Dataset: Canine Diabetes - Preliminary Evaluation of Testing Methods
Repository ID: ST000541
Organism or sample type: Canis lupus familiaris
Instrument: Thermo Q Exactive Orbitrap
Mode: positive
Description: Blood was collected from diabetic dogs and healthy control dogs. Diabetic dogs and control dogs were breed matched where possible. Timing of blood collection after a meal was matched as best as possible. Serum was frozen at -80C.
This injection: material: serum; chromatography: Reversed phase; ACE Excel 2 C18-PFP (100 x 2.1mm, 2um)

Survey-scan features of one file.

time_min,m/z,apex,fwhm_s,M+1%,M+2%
12.95,230.2474,1.2e5,4,-,-
12.96,288.6327,8.9e5,4,26,-
12.96,287.6326,3.4e5,4,32,-
12.96,484.3843,1.9e5,9,30,-
12.98,279.6464,8.9e5,4,34,-
12.98,542.3209,8.7e5,4,29,-
12.98,566.3209,8.0e5,4,30,-
12.98,289.6305,3.7e5,4,34,-
12.98,184.0733,1.5e5,4,-,-
12.98,287.1344,1.3e5,4,-,-
12.99,291.6463,9.3e5,4,35,-
12.99,300.6327,8.9e5,4,33,-
12.99,568.3389,6.5e5,4,33,-
12.99,299.6327,3.8e5,3,29,-
12.99,301.6304,3.7e5,4,37,-
12.99,233.1895,3.3e5,3,-,-
12.99,299.1343,1.6e5,3,-,-
12.99,102.0065,8.9e4,11,-,-
13.00,440.3574,3.0e5,10,27,-
13.00,227.2002,8.7e4,5,-,-
13.01,250.1180,4.7e5,3,-,-
13.03,89.0081,5.0e5,3,-,-
13.03,259.1899,2.5e5,3,-,-
13.03,267.6092,1.7e5,3,-,-
13.03,506.3795,8.5e4,9,-,-
13.04,526.2920,8.7e5,4,30,-
13.04,482.3235,8.7e5,4,27,-
13.04,270.6228,4.1e5,3,-,-
13.04,279.6093,3.9e5,4,30,-
13.04,396.3311,3.9e5,10,20,-
13.04,258.6228,1.9e5,4,-,-
13.04,278.6093,1.7e5,3,-,-
13.04,280.6070,1.4e5,3,-,-
13.04,401.2867,1.4e5,10,26,-
13.04,524.2736,1.2e5,3,-,-
13.06,197.1896,1.9e5,11,14,-
13.06,91.0055,8.6e4,44,-,-
13.06,269.2086,7.9e4,6,-,-
13.08,209.1532,8.2e5,3,16,-
13.08,110.9906,1.6e5,6,-,-
13.09,352.3054,4.4e5,11,21,-
13.09,312.6326,2.3e5,4,-,-
13.09,303.6465,2.0e5,4,-,-
13.09,335.2780,2.0e5,11,23,-
13.09,357.2602,1.8e5,11,20,-
13.09,125.5294,1.6e5,107,-,-
13.09,590.3209,1.5e5,3,-,-
13.09,508.3389,1.1e5,3,-,-
13.09,311.6326,9.9e4,3,-,-
13.09,313.6300,9.7e4,3,-,-
13.11,299.6327,9.0e5,4,32,-
13.11,301.6304,8.2e5,5,43,-
13.11,104.1069,6.8e5,8,8,-
13.11,299.1341,3.4e5,4,-,-
13.11,551.3125,2.2e5,4,45,-
13.11,559.2983,1.5e5,3,-,-
13.11,83.0801,8.7e4,15,-,-
13.12,120.0254,5.1e5,5,-,-
13.12,528.3074,3.0e5,4,29,-
13.12,560.2983,2.8e5,4,66,-
13.12,290.6296,2.3e5,5,29,-
13.12,548.2992,2.1e5,3,-,-
13.12,121.0232,1.7e5,5,-,-
13.12,549.2987,1.5e5,3,-,-
13.12,539.3121,1.2e5,4,70,-
13.12,84.0576,1.1e5,9,-,-
13.12,271.6575,9.8e4,4,-,-
13.12,83.0812,9.4e4,6,-,-
13.12,286.6347,7.7e4,5,-,-
13.14,239.1273,7.2e5,4,14,-
13.14,287.1342,5.0e5,5,-,-
13.14,308.2788,4.5e5,10,21,-
13.14,295.1896,3.5e5,4,16,-
13.14,291.2522,2.7e5,11,19,-
13.14,197.1533,2.2e5,7,-,-
13.14,484.3855,1.3e5,3,-,-
13.14,217.1218,1.0e5,6,-,-
13.15,313.2343,3.0e5,11,18,-
13.15,263.2000,2.7e5,3,-,-
13.15,431.3147,1.5e5,4,-,-
13.16,111.5187,5.3e5,82,-,-
13.18,228.2681,5.5e5,8,15,-
13.18,90.0085,8.8e4,18,-,-
13.19,440.3575,1.5e5,4,-,-
13.19,113.9633,7.5e4,26,-,-
13.21,89.0081,5.4e5,13,-,-
13.21,199.1689,3.7e5,4,-,-
13.21,116.5240,2.7e5,25,-,-
13.21,313.6404,1.8e5,3,-,-
13.21,269.2084,1.6e5,10,-,-
13.21,304.6542,1.2e5,5,-,-
13.21,88.5089,9.5e4,23,-,-
13.21,247.2264,8.4e4,11,-,-
13.22,112.0483,9.4e4,17,-,-
13.23,396.3312,2.1e5,4,-,-
13.23,358.2943,1.4e5,4,-,-
13.23,82.0222,1.4e5,24,-,-
13.23,115.0753,1.0e5,4,-,-
13.25,454.2919,2.7e5,3,-,-
13.25,412.7769,8.7e4,23,-,-
13.25,401.2866,8.3e4,4,-,-
13.26,508.3391,8.4e5,4,30,-
13.26,528.3077,6.3e5,4,33,13
13.26,255.2312,2.6e5,4,-,-
13.26,193.5036,1.8e5,24,29,-
13.26,250.1771,1.2e5,22,-,-
13.26,283.6306,1.1e5,3,-,-
13.26,478.2926,9.2e4,3,-,-
13.26,273.6461,8.7e4,4,-,-
13.27,130.5216,7.7e5,117,-,-
13.27,109.0225,7.5e5,168,-,-
13.29,352.3062,2.6e5,5,18,-
13.29,91.0084,2.3e5,48,-,-
13.30,357.2602,1.4e5,4,-,-
13.30,91.5020,1.3e5,26,-,-
13.30,335.2785,1.1e5,4,-,-
13.32,302.3047,7.8e5,4,18,-
13.32,153.9930,9.5e4,90,-,-
13.32,292.6541,8.0e4,4,-,-
13.33,546.3547,7.7e5,5,32,6
13.33,313.6404,6.1e5,4,35,-
13.33,304.6542,4.2e5,4,37,-
13.33,314.6382,2.6e5,4,35,-
13.33,312.6404,2.3e5,4,-,-
13.33,312.1423,1.0e5,3,-,-
13.33,91.0055,8.4e4,4,-,-
13.34,592.3365,4.6e5,4,29,-
13.34,308.2788,2.7e5,5,22,-
13.34,542.3206,1.8e5,4,28,-
13.34,291.2523,1.7e5,5,9,-
13.34,85.0760,1.5e5,4,-,-
13.34,808.5824,9.7e4,14,-,-
13.34,221.1166,8.1e4,3,-,-
13.35,267.1713,2.8e5,3,-,-
13.35,313.2344,1.9e5,5,17,-
13.37,518.3209,8.2e5,4,29,-
13.37,297.1460,7.2e5,5,31,-
13.37,288.1595,4.8e5,4,31,-
13.37,298.1438,2.9e5,4,42,-
13.37,296.1461,2.8e5,5,41,-
13.37,317.6592,2.3e5,5,-,-
13.37,504.3077,1.4e5,4,26,-
13.37,295.6477,1.1e5,5,-,-
13.37,184.0732,1.1e5,5,-,-
13.37,98.9842,1.0e5,25,-,-
13.37,267.6461,9.8e4,4,-,-
13.37,318.6572,7.8e4,5,39,-
13.38,370.2942,5.0e5,3,22,-
13.38,258.2786,1.8e5,4,-,-
13.38,149.0596,1.3e5,4,-,-
13.38,92.0063,9.5e4,10,-,-
13.39,167.0700,9.5e5,4,11,-
13.39,89.0081,5.2e5,7,-,-
13.39,200.2004,9.9e4,5,-,-
13.39,530.2874,9.0e4,3,-,-
13.40,215.9830,8.6e4,23,-,-
13.42,92.5032,2.2e5,15,-,-
13.42,112.0504,9.6e4,14,-,-
13.42,113.0705,9.2e4,7,-,-
13.42,174.9567,8.4e4,24,-,-
13.43,396.3313,2.1e5,3,-,-
13.43,108.0228,1.7e5,112,-,-
13.43,296.6353,1.4e5,3,-,-
13.43,269.2086,1.2e5,6,-,-
13.43,247.2261,8.4e4,6,-,-
13.43,196.9934,7.8e4,77,-,-
13.43,267.1364,7.7e4,3,-,-
13.45,111.0528,1.8e5,14,-,-
13.45,394.3284,9.8e4,3,-,-
13.45,91.0055,9.2e4,8,-,-
13.46,301.6405,6.6e5,4,36,-
13.46,292.6541,3.7e5,4,35,-
13.46,568.3367,3.0e5,4,38,-
13.46,91.0084,2.4e5,6,-,-
13.46,302.6383,2.3e5,4,40,-
13.46,300.6408,2.0e5,4,42,-
13.46,480.3080,1.6e5,4,-,-
13.46,300.1423,1.1e5,6,-,-
13.47,89.0081,5.8e5,5,-,-
13.47,119.0134,1.6e5,89,-,-
13.47,211.1688,1.0e5,18,-,-
13.49,167.9982,1.7e5,126,-,-
13.49,572.3328,1.5e5,4,-,-
13.49,528.3086,7.8e4,3,-,-
13.49,137.0373,7.7e4,24,-,-
13.50,352.3052,1.0e6,3,19,-
13.50,214.2524,8.6e5,4,14,-
13.50,335.2782,4.3e5,3,-,-
13.50,357.2603,3.9e5,4,-,-
13.50,92.0060,9.0e4,5,-,-
13.50,249.1841,8.2e4,3,-,-
13.51,111.5188,5.7e5,28,-,-
13.51,202.5088,1.1e5,73,-,-
13.53,149.0231,3.2e5,4,-,-
13.53,167.0335,2.4e5,4,-,-
13.53,111.0504,2.1e5,4,-,-
13.54,279.1583,4.9e5,4,-,-
13.54,83.0800,9.6e4,8,-,-
13.54,282.2785,7.7e4,3,-,-
13.55,306.1511,9.2e5,5,28,-
13.55,308.2786,8.9e5,4,20,-
13.55,318.6567,8.0e5,5,36,-
13.55,298.1434,7.9e5,6,34,-
13.55,524.2986,7.5e5,5,51,-
13.55,104.1068,7.0e5,6,6,-
13.55,291.2521,6.8e5,4,18,-
13.55,267.6458,5.8e5,6,27,-
13.55,295.6474,5.5e5,6,-,-
13.55,120.0254,5.4e5,6,-,-
13.55,313.2341,5.1e5,4,18,-
13.55,307.1489,3.5e5,5,33,-
13.55,121.0231,2.6e5,6,-,-
13.55,515.3114,2.4e5,4,71,-
13.55,316.6591,2.2e5,5,40,-
13.55,523.2999,2.1e5,4,60,-
13.55,84.0575,1.4e5,10,-,-
13.55,276.6518,1.4e5,3,-,-
13.55,316.1601,1.1e5,5,-,-
13.55,308.6725,1.1e5,5,-,-
13.55,295.1483,9.3e4,6,-,-
13.55,102.0658,8.7e4,28,-,-
13.55,225.1478,8.0e4,4,-,-
13.57,149.0594,1.3e5,4,-,-
13.57,81.0448,1.2e5,59,-,-
13.57,522.7991,1.0e5,4,-,-
13.57,83.0397,8.6e4,6,-,-
13.57,184.0731,7.7e4,7,-,-
13.58,289.6407,3.7e5,4,38,-
13.58,570.3536,2.0e5,4,-,-
13.58,280.6543,1.8e5,5,-,-
13.58,288.6409,1.7e5,4,-,-
13.58,537.3078,1.4e5,3,38,-
13.58,181.1583,1.3e5,4,-,-
13.58,508.3395,9.3e4,6,-,-
13.58,288.1424,8.3e4,2,-,-
13.59,199.1689,5.8e5,4,16,-
13.59,444.3081,3.3e5,3,-,-
13.59,530.3228,1.4e5,3,-,-
13.59,545.3399,8.5e4,6,-,-
13.61,92.5031,2.0e5,6,-,-
13.61,322.2945,7.6e4,9,-,-
13.62,85.0760,5.0e5,9,-,-
13.62,130.5331,1.2e5,111,-,-
13.63,269.2081,3.4e5,3,-,-
13.63,247.2260,3.1e5,3,-,-
13.63,92.0063,8.8e4,6,-,-
13.65,140.0679,7.8e5,8,6,-
13.65,89.0081,5.5e5,9,-,-
13.65,91.0083,2.5e5,10,-,-
13.65,110.9889,2.4e5,20,-,-
13.66,240.2314,1.2e5,14,-,-
13.66,114.5161,1.2e5,62,-,-
13.66,111.9860,9.2e4,21,-,-
13.66,250.1772,7.9e4,6,-,-
13.66,392.2533,7.6e4,3,-,-
13.67,92.0063,8.7e4,4,-,-
13.67,82.0221,8.0e4,36,-,-
13.68,546.3541,9.2e5,4,34,6
13.68,170.0961,3.7e5,3,19,-
13.68,572.3694,1.7e5,5,33,-
13.68,301.6404,1.6e5,4,37,-
13.68,282.2784,1.5e5,3,-,-
13.68,292.6539,8.4e4,4,-,-
13.70,281.2468,3.5e5,4,-,-
13.70,299.2572,2.2e5,4,-,-
13.71,89.0081,5.1e5,6,-,-
13.71,211.2052,8.6e4,9,-,-
13.72,84.0576,9.6e4,8,-,-
13.72,530.3239,8.0e4,3,38,-
13.73,104.1069,6.0e5,6,6,-
13.73,288.1420,5.1e5,5,-,-
13.73,301.1674,2.5e5,4,28,-
13.73,291.6374,1.7e5,5,28,-
13.73,287.6427,7.5e4,6,-,-
13.75,311.1513,5.5e5,5,32,-
13.75,550.3140,4.0e5,4,63,-
13.75,541.3278,1.2e5,3,58,-
13.75,549.3136,1.1e5,4,-,-
13.75,312.1506,1.1e5,4,-,-
13.75,308.6549,1.1e5,5,59,-
13.75,644.2613,8.5e4,6,36,-
13.76,480.3073,1.1e5,5,-,-
13.77,94.0451,3.4e5,36,-,-
13.79,279.1011,3.7e5,3,-,-
13.79,482.3599,3.4e5,5,30,-
13.79,251.0697,1.7e5,3,-,-
13.79,316.3203,1.2e5,4,-,-
13.80,91.0082,2.2e5,4,-,-
13.81,572.3698,8.1e5,4,30,-
13.81,89.0081,5.7e5,4,-,-
13.81,314.6480,1.3e5,4,-,-
13.83,140.0679,6.6e5,35,-,-
13.83,204.1379,5.4e5,3,-,-
13.83,70.9910,1.4e5,57,-,-
13.83,412.7765,9.8e4,32,-,-
13.83,92.0061,7.6e4,9,-,-
13.84,480.3436,8.9e4,5,-,-
13.86,610.3702,1.2e5,4,-,-
13.86,464.3127,7.7e4,4,-,-
13.87,92.5031,2.3e5,17,-,-
13.88,445.2550,2.5e5,4,26,-
13.88,405.2625,1.6e5,4,-,-
13.88,406.1374,7.7e4,3,-,-
13.89,389.1109,2.6e5,4,33,28
13.89,411.0927,2.6e5,4,34,24
13.89,131.0223,1.2e5,87,-,-
13.89,371.1003,8.8e4,4,-,-
13.90,209.1532,5.3e5,3,15,-
13.90,194.1171,7.7e4,61,-,-
13.91,98.5150,9.5e4,13,-,-
13.91,112.0505,9.1e4,12,-,-
13.93,89.0081,6.2e5,6,-,-
13.94,89.5066,1.0e6,13,-,-
13.94,85.0760,5.6e5,6,-,-
13.94,468.3076,2.0e5,4,-,-
13.94,322.2944,1.2e5,5,-,-
13.94,327.2498,1.0e5,5,-,-
13.94,196.4935,1.0e5,55,-,-
13.94,305.2675,8.4e4,7,-,-
13.95,508.3754,3.7e5,5,30,-
13.95,255.2312,9.5e4,4,-,-
13.95,225.2207,8.8e4,31,-,-
13.97,89.0081,5.9e5,7,-,-
13.97,91.0274,9.8e4,10,-,-
13.97,115.9640,8.2e4,63,-,-
13.99,548.3699,2.6e5,4,33,-
13.99,325.1424,1.0e5,3,-,-
13.99,215.9829,8.7e4,51,-,-
14.01,316.3203,1.1e5,4,-,-
14.01,78.9988,1.0e5,57,-,-
14.02,184.4851,1.2e5,79,-,-
14.03,156.9903,3.3e5,296,-,-
14.03,84.0576,7.7e4,6,-,-
14.05,410.3468,1.6e5,4,-,-
14.06,223.9878,4.3e5,191,-,-
14.07,91.0084,2.9e5,16,-,-
14.07,303.1535,1.0e5,4,-,-
14.08,89.0081,6.4e5,4,-,-
14.08,304.1536,3.0e5,4,34,-
14.08,532.3367,2.1e5,4,24,-
14.08,324.6670,1.6e5,4,35,-
14.08,305.1514,1.2e5,4,-,-
14.08,295.1673,9.4e4,4,-,-
14.08,325.6647,9.0e4,4,-,-
14.10,92.0063,1.1e5,17,-,-
14.10,149.9878,8.0e4,109,-,-
14.11,349.2938,1.8e5,4,-,-
14.11,283.2240,1.1e5,5,-,-
14.11,261.2418,1.0e5,4,-,-
14.11,93.5030,8.8e4,47,-,-
14.12,195.9930,6.1e5,154,-,-
14.12,249.1842,4.4e5,3,-,-
14.12,366.3205,4.0e5,4,21,-
14.12,371.2760,1.9e5,4,-,-
14.12,158.9858,1.4e5,194,-,-
14.12,283.2625,1.4e5,3,-,-
14.12,424.7770,9.0e4,40,-,-
14.13,429.3717,8.4e4,39,-,-
14.15,363.2189,3.0e5,3,-,-
14.15,112.0506,8.8e4,9,-,-
14.17,308.2211,1.5e5,3,-,-
14.17,300.2888,1.3e5,5,-,-
14.17,92.0063,9.7e4,10,-,-
14.19,89.5066,8.8e5,17,-,-
14.19,81.5204,7.7e5,6,-,-
14.19,322.2942,5.0e5,4,23,-
14.19,203.1061,3.8e5,3,-,-
14.19,305.2677,3.1e5,4,-,-
14.19,327.2495,3.0e5,3,25,-
14.19,91.0083,2.9e5,9,-,-
14.19,322.2365,2.5e5,4,-,-
14.19,161.0956,1.7e5,3,-,-
14.19,282.9095,1.1e5,61,15,-
14.19,255.2312,1.1e5,4,-,-
14.19,111.9861,1.1e5,22,-,-
14.20,103.0864,3.2e5,4,-,-
14.20,92.5032,2.5e5,22,-,-
14.20,213.1842,1.8e5,5,-,-
14.22,372.3097,2.4e5,4,20,-
14.22,536.3701,1.8e5,7,27,-
14.22,594.3751,8.7e4,9,-,-
14.22,546.3987,8.2e4,5,-,-
14.23,228.2681,2.1e5,5,-,-
14.24,111.0505,2.6e5,53,-,-
14.24,283.2625,1.7e5,4,-,-
14.24,207.5010,8.1e4,30,-,-
14.25,174.9565,8.7e4,51,-,-
14.25,141.5280,8.0e4,26,-,-
14.27,100.5100,9.2e5,222,-,-
14.27,89.0081,6.6e5,10,-,-
14.27,482.3232,4.2e5,4,25,-
14.27,91.0082,3.1e5,3,-,-
14.27,100.0139,1.5e5,54,-,-
14.27,119.0254,1.3e5,111,-,-
14.27,101.5086,1.2e5,51,-,-
14.27,420.7640,9.8e4,44,53,-
14.27,98.5150,8.9e4,50,-,-
14.27,163.0750,7.9e4,4,-,-
14.28,218.1534,9.6e5,3,14,-
14.28,233.1893,8.8e5,3,18,-
